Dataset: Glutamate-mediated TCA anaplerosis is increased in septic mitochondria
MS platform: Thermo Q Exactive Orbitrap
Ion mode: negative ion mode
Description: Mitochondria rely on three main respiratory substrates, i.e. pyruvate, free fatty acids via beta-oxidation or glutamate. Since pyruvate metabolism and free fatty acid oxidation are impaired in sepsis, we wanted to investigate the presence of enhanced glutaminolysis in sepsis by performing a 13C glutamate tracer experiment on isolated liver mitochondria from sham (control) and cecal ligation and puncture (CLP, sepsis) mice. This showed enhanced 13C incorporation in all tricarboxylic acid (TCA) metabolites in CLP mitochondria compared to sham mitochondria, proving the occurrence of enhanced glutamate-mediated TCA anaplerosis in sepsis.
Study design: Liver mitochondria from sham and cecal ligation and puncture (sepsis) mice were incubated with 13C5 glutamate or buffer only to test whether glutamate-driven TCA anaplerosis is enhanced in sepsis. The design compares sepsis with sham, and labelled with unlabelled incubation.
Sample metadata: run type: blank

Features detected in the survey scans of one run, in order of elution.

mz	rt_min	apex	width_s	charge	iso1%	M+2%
284.243	26.21	1.6e5	8	-	-	-
208.135	26.22	6.5e5	10	1	12	-
319.217	26.22	2.8e5	9	-	-	-
286.167	26.22	2.6e5	6	-	-	-
266.154	26.22	1.9e5	9	-	-	-
241.156	26.22	1.6e5	7	-	-	-
165.979	26.23	1.5e5	6	-	-	-
252.074	26.24	5.1e5	6	-	-	-
383.293	26.24	1.4e5	8	-	-	-
380.207	26.25	9.5e5	6	1	20	-
427.020	26.25	2.5e5	160	-	-	-
462.210	26.25	2.2e5	6	-	-	-
285.133	26.26	1.4e5	132	-	-	-
213.150	26.28	7.1e5	11	-	-	-
300.182	26.28	1.5e5	7	-	-	-
309.133	26.28	1.2e5	6	-	-	-
246.172	26.28	1.2e5	5	-	-	-
183.139	26.29	1.4e6	7	1	11	-
243.124	26.30	2.1e5	9	-	-	-
263.013	26.31	6.9e5	201	-	-	-
379.225	26.31	1.3e5	6	-	-	-
315.182	26.32	4.3e5	6	1	21	-
102.056	26.32	2.4e5	21	-	-	-
351.266	26.32	1.6e5	15	-	-	-
363.230	26.33	2.5e5	6	1	25	-
345.016	26.35	7.4e5	181	-	-	-
311.235	26.35	1.2e5	10	-	-	-
143.108	26.36	2.9e6	8	1	10	-
225.111	26.36	5.6e5	6	1	11	-
136.077	26.36	1.6e5	16	-	-	-
282.949	26.37	1.7e5	151	-	-	-
307.115	26.37	1.6e5	6	-	-	-
213.075	26.37	1.5e5	15	-	-	-
282.208	26.38	1.1e6	12	1	17	-
251.143	26.38	1.3e5	11	-	-	-
342.266	26.39	1.6e5	7	-	-	-
312.219	26.40	1.6e5	8	-	-	-
223.021	26.41	2.8e6	217	1	8	-
371.256	26.41	5.7e5	8	1	24	-
251.214	26.41	2.7e5	12	-	-	-
